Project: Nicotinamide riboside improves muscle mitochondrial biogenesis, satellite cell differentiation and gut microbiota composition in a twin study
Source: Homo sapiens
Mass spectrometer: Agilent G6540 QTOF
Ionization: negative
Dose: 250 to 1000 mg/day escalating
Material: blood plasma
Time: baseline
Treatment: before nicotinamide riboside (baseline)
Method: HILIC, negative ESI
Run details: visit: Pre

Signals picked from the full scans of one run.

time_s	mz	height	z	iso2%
63	526.998	1.3e3	-	-
63	264.993	2.2e3	-	-
63	473.000	1.6e3	-	-
63	581.002	1.4e3	-	-
63	609.000	1.3e3	-	-
64	322.996	1.3e3	-	-
64	396.991	1.3e3	-	-
66	115.040	5.4e3	-	-
68	636.349	1.3e3	-	-
69	568.361	5.2e3	1	-
70	566.346	5.6e3	1	-
71	207.051	2.6e3	-	-
71	275.038	2.2e3	-	-
71	632.317	1.6e3	-	-
72	564.331	8.1e3	1	-
73	530.301	1.5e3	-	-
73	540.331	1.3e4	1	-
73	608.318	2.5e3	1	-
74	612.330	4.3e3	1	-
74	448.991	1.5e3	-	-
74	614.344	1.3e3	-	-
75	588.330	6.5e3	1	-
76	244.990	1.4e3	-	-
76	568.361	2.1e4	1	7
76	1091.721	2.5e3	1	-
76	590.346	2.0e3	1	-
76	636.349	2.0e3	-	-
77	1089.707	2.8e3	1	-
77	374.994	1.5e3	-	-
78	566.346	2.5e4	1	-
78	586.315	3.9e3	1	-
78	1087.693	2.1e3	1	-
78	634.334	1.7e3	-	-
78	318.987	1.3e3	-	-
79	1085.673	2.0e3	-	-
79	564.331	2.4e4	1	-
79	1083.661	2.4e3	1	-
79	374.990	1.5e3	-	-
79	632.318	1.3e3	-	-
79	504.309	1.3e3	-	-
81	1059.660	4.2e3	1	-
81	1554.996	1.5e3	1	-
81	540.331	5.3e4	1	6
81	480.311	2.0e3	1	-
82	1035.663	7.2e3	1	24
82	1530.996	1.8e3	1	-
83	608.320	3.4e3	1	-
83	482.999	1.3e3	-	-
84	538.315	2.0e3	-	-
84	526.318	1.6e3	-	-
85	584.356	4.0e3	1	-
85	530.301	1.4e3	1	-
85	368.996	1.4e3	-	-
85	430.997	1.3e3	-	-
86	470.997	1.3e3	-	-
87	89.024	1.7e3	-	-
87	244.988	1.7e3	-	-
88	512.299	2.1e3	-	-
88	523.002	1.3e3	-	-
88	226.995	1.3e3	-	-
89	567.001	1.4e3	-	-
90	466.997	1.3e3	-	-
90	222.765	1.3e3	-	-
90	576.249	2.2e3	1	-
93	368.992	1.4e3	-	-
93	322.991	2.1e3	-	-
95	357.055	8.7e3	-	-
95	243.063	5.5e3	-	-
95	333.095	4.2e3	-	-
95	289.069	3.8e3	-	-
95	89.025	2.1e3	-	-
96	390.999	1.3e3	-	-
96	418.993	1.3e3	-	-
98	434.993	1.3e3	-	-
101	226.994	1.3e3	-	-
102	268.987	1.4e3	-	-
106	186.104	1.4e3	-	-
108	473.000	1.4e3	-	-
109	524.279	5.7e3	1	-
109	294.987	1.4e3	-	-
109	376.988	1.4e3	-	-
111	500.278	3.7e3	1	-
111	370.997	1.3e3	-	-
111	185.032	1.7e3	-	-
112	420.992	1.3e3	-	-
112	228.038	1.9e3	-	-
112	356.995	1.6e3	-	-
112	194.989	1.5e3	-	-
112	533.001	1.3e3	-	-
113	480.309	1.5e3	-	-
114	478.294	2.4e3	1	-
114	498.264	1.9e3	-	-
116	308.998	1.3e3	-	-
117	390.999	1.5e3	-	-
118	263.104	2.0e3	-	-
119	476.277	4.3e3	1	-
120	558.996	1.4e3	-	-
120	350.990	1.7e3	-	-
121	452.279	2.6e3	-	-
122	523.000	1.3e3	-	-
